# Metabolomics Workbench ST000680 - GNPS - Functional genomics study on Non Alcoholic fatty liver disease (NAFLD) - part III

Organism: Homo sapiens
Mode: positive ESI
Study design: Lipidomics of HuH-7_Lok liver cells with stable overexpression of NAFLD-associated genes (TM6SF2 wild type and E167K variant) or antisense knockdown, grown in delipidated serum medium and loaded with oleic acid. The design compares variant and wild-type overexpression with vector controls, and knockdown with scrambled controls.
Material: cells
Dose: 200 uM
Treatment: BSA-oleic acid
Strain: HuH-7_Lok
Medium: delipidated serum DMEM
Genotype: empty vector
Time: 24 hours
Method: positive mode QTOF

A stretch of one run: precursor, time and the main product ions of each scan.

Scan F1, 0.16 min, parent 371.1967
mz,intensity
59.0628,63
129.0538,14
147.0677,4
241.1767,6
259.1906,5
268.9079,5
268.9740,4
310.9370,5
354.3660,5
371.1955,100

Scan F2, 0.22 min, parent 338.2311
mz,intensity
59.0626,100
60.0657,16
60.0845,18
149.0252,4
237.1213,7
246.1882,5
279.1387,3
279.1595,4
280.0931,9
321.2108,3

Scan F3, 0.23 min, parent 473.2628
mz,intensity
59.0627,13
195.0702,3
301.1420,6
348.8638,2
410.9479,2
412.9124,3
413.2573,2
428.9578,2
456.3394,3
473.2644,100

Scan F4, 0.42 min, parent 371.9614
mz,intensity
176.0063,6
191.9815,100
192.0394,6
208.0128,26
273.9839,11
289.9592,4
290.0161,3
371.9642,31

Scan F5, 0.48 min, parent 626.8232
mz,intensity
136.9397,27
234.9156,69
332.8948,100
348.9267,23
430.8770,42
528.8450,54
528.8905,25
529.1889,20
566.9628,31
626.8253,63

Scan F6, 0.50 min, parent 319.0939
mz,intensity
94.9293,2
136.9378,10
138.9375,13
218.9441,4
220.8970,3
220.9425,6
221.0308,3
236.9149,3
302.1677,2
319.0980,100

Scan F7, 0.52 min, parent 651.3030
mz,intensity
265.1304,50
425.1354,100
651.3008,22

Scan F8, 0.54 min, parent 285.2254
mz,intensity
59.0626,58
115.0743,17
120.9680,46
142.0854,25
202.9697,100
227.1611,19
249.1839,48
267.1888,52
268.1635,23
268.1878,18

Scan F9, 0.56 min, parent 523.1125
mz,intensity
425.1353,100
523.1144,10

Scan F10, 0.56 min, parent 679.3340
mz,intensity
265.1300,17
453.1667,100
679.3303,25

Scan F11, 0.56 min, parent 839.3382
mz,intensity
425.1350,36
453.1656,100
839.3374,13

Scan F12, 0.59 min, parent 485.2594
mz,intensity
71.0617,25
99.0930,2
263.0670,1
283.1714,2
424.9719,1
425.1253,4
468.3550,2
468.3785,1
483.7139,1
485.2626,100

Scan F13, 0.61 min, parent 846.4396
mz,intensity
119.0858,11
135.0806,3
281.1383,7
415.2100,100
432.2366,49
846.4383,25

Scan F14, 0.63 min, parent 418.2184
mz,intensity
88.1133,5
119.0487,6
119.0855,31
120.0897,30
121.0933,10
135.0792,5
383.1484,5
383.2742,13
401.2932,11
418.2211,100

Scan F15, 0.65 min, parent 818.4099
mz,intensity
119.0855,10
281.1383,5
387.1808,32
404.2086,16
415.2107,100
432.2368,60
818.4080,46

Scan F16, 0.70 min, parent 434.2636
mz,intensity
119.0862,43
120.0894,28
121.0929,7
135.0805,17
136.0845,12
137.0870,4
282.1411,6
283.1425,8
416.2123,4
417.2167,100

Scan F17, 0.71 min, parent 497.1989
mz,intensity
83.0621,1
143.0154,2
155.0185,3
229.0545,16
273.0978,2
303.1215,2
363.1299,19
437.1907,19
438.2071,1
497.1967,100

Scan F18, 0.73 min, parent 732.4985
mz,intensity
318.2998,100
453.1665,49
454.1689,75

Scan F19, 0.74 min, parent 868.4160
mz,intensity
453.1658,100
454.1703,99

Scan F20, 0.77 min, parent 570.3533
mz,intensity
85.0766,4
156.0459,4
156.0755,12
156.1493,100
453.1718,11
570.3494,53

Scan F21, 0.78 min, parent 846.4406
mz,intensity
119.0862,9
281.1384,6
415.2107,100
432.2375,32
846.4408,18

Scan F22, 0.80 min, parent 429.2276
mz,intensity
59.0641,3
119.0858,21
133.0647,5
133.1026,12
286.1404,3
295.1142,4
309.1805,4
313.1223,29
369.1824,52
429.2293,100

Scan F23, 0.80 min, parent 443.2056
mz,intensity
59.0633,3
119.0858,56
133.0666,3
135.0804,5
147.1178,4
170.1535,21
278.9528,4
291.1179,5
339.2961,16
443.2070,100

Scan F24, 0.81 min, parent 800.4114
mz,intensity
119.0861,10
281.1366,5
313.1203,11
369.1817,60
386.2073,31
415.2104,100
432.2364,32
800.4064,39

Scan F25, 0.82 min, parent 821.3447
mz,intensity
407.1380,15
437.1914,6
453.1654,100
821.3419,24

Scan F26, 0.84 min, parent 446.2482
mz,intensity
119.0856,25
133.1027,12
135.0797,7
149.0961,6
295.1512,5
411.1814,4
411.3067,4
415.2120,5
429.2257,100
446.2511,56

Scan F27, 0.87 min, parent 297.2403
mz,intensity
133.0647,8
149.0233,100
150.0263,100
205.0884,11
206.0896,30
261.2237,6
279.1479,5
279.2302,41
280.1626,45
297.2389,40

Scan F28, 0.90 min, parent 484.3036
mz,intensity
88.1125,33
283.1755,2
424.2093,2
431.3317,1
449.3362,1
467.2471,1
467.3501,2
467.3835,2
482.7852,1
484.3060,100

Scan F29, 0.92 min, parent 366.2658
mz,intensity
88.1137,100
91.0551,11
238.2518,16
240.2671,3
274.2267,6
279.0926,8
330.3144,55
331.2735,4
348.2858,7
349.1070,3

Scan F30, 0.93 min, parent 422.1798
mz,intensity
175.0143,11
231.0805,4
293.0321,18
349.0962,90
405.1568,100

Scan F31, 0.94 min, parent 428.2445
mz,intensity
59.0639,100
88.1111,24
102.1300,23
313.1086,32
369.1891,23
393.2710,17
393.3004,20
411.1875,32
411.2620,21
411.3105,30

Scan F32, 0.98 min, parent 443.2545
mz,intensity
59.0631,20
119.0860,12
120.0925,2
263.1290,2
301.1461,3
323.2284,2
382.9888,2
398.2144,2
425.2634,2
443.2534,100

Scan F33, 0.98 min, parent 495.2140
mz,intensity
184.0729,11
185.0757,3
435.1550,3
435.2059,1
437.1925,1
477.3088,1
495.2094,100

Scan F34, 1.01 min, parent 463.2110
mz,intensity
59.0647,8
342.9743,3
351.0908,2
365.1413,12
381.1116,16
422.1706,11
428.2386,2
446.1200,4
446.2273,4
463.2101,100

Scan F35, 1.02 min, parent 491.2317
mz,intensity
59.0635,15
119.0897,3
135.0804,3
409.1570,2
428.3686,3
431.1468,6
432.2149,5
456.3563,3
473.2078,2
491.2245,100

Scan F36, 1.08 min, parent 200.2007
mz,intensity
54.9890,4
88.0754,3
98.9760,72
102.0930,3
140.0017,16
158.9953,8
159.0327,8
200.1993,100

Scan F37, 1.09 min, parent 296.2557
mz,intensity
149.0230,100
205.0853,14
279.1588,24
296.2555,20

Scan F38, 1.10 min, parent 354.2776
mz,intensity
59.0653,9
88.1137,80
175.1282,6
253.1460,11
271.9390,13
293.9895,9
301.2454,6
337.1765,16
337.2837,14
354.2759,100

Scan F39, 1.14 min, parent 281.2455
mz,intensity
57.0733,5
121.0276,4
122.0329,4
149.0229,54
150.0264,86
151.0280,100
205.0852,4
206.0865,8
207.0892,17
281.2454,12

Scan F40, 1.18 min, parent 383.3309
mz,intensity
119.0904,1
133.0634,3
157.0983,2
159.1172,1
231.1098,2
249.1103,2
301.1412,27
322.9901,3
365.3135,1
383.3266,100

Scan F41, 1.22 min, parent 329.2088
mz,intensity
98.9866,3
174.9898,2
195.1400,1
252.9941,2
268.2618,16
294.2059,3
294.2492,1
312.2150,2
312.2589,1
329.2073,100

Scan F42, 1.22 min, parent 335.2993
mz,intensity
88.1165,1
89.0598,4
133.0843,2
149.0242,2
177.1112,3
195.1209,7
229.2065,1
256.9651,5
294.1999,1
335.2985,100

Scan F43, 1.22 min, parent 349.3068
mz,intensity
59.0625,52
71.0647,4
136.0624,4
149.0207,13
288.9868,5
289.1967,7
314.2755,10
332.1766,5
332.2953,11
349.3033,100

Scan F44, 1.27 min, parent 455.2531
mz,intensity
59.0640,39
119.0836,3
133.0885,7
187.1081,3
283.1728,7
284.1852,2
354.1891,4
420.3034,5
438.3508,6
455.2546,100

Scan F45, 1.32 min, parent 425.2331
mz,intensity
85.0309,7
133.0644,91
135.0793,13
141.0916,7
177.1274,11
231.1091,13
291.1603,41
408.2755,6
408.3422,10
425.2379,100

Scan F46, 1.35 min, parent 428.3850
mz,intensity
59.0625,23
88.1118,9
133.0658,6
341.2645,9
393.3329,5
411.1911,17
411.2326,11
411.2896,8
411.3097,10
428.3810,100

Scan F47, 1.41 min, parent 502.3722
mz,intensity
122.0718,5
133.0870,5
165.0909,3
247.2032,4
291.2295,6
359.2076,15
361.2703,13
381.2622,5
485.3437,51
502.3711,100

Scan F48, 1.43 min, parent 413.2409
mz,intensity
59.0626,100
88.1147,18
133.0626,35
267.2675,23
279.1157,21
295.1875,9
312.2454,13
395.1750,14
395.3061,7
395.3322,14

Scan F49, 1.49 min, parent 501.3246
mz,intensity
59.0653,1
122.0709,23
126.0383,3
273.1824,4
301.1265,1
380.2592,25
441.1975,1
448.3862,1
465.0936,1
501.3248,100

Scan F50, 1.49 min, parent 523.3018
mz,intensity
125.0023,1
184.0719,15
185.0769,5
504.3336,1
505.2628,1
505.3491,1
521.6467,1
521.6822,1
523.2986,100

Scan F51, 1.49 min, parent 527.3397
mz,intensity
81.0460,1
119.0842,1
122.0711,19
126.0389,1
219.1735,1
301.1361,1
406.2762,21
426.1646,1
527.3362,100

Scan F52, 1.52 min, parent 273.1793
mz,intensity
143.0698,6
214.1434,7
255.2519,5
256.2257,96
256.2677,7
273.1793,100

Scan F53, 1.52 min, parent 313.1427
mz,intensity
91.0546,72
95.0879,4
149.0219,100
172.1684,12
205.0859,31
239.0609,6
239.0742,5
253.1951,8
295.2852,6
313.1445,49

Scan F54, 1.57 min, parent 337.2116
mz,intensity
59.0631,100
279.0855,4
337.2131,62

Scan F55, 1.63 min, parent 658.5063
mz,intensity
133.0878,2
518.3254,4
560.3104,3
596.2757,2
598.2453,2
598.2867,2
640.3506,2
641.4649,9
641.4915,5
658.5061,100

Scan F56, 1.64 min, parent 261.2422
mz,intensity
98.9740,85
99.9815,37
140.9998,17
159.0004,27
159.0337,14
159.9998,35
220.0210,13
220.0597,17
244.1037,18
261.2433,100

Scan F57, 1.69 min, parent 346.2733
mz,intensity
98.9827,16
105.0665,15
174.9933,28
207.1131,22
253.0081,16
311.1779,37
329.0036,58
329.1893,17
329.2743,17
346.2711,100

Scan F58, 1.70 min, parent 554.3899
mz,intensity
184.0753,10
282.2883,4
301.1322,3
472.2963,4
494.2447,7
496.3406,100

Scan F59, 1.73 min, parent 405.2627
mz,intensity
59.0615,31
109.1004,19
127.1116,88
149.0247,100
241.0223,23
262.0946,71
296.6800,19
388.1616,22
388.2273,58
388.3243,97

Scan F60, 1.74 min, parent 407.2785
mz,intensity
71.0857,5
111.1187,4
129.1303,4
149.0229,100
167.0327,17
239.1492,13
261.1506,4
279.1561,11
389.2768,4
407.2757,72
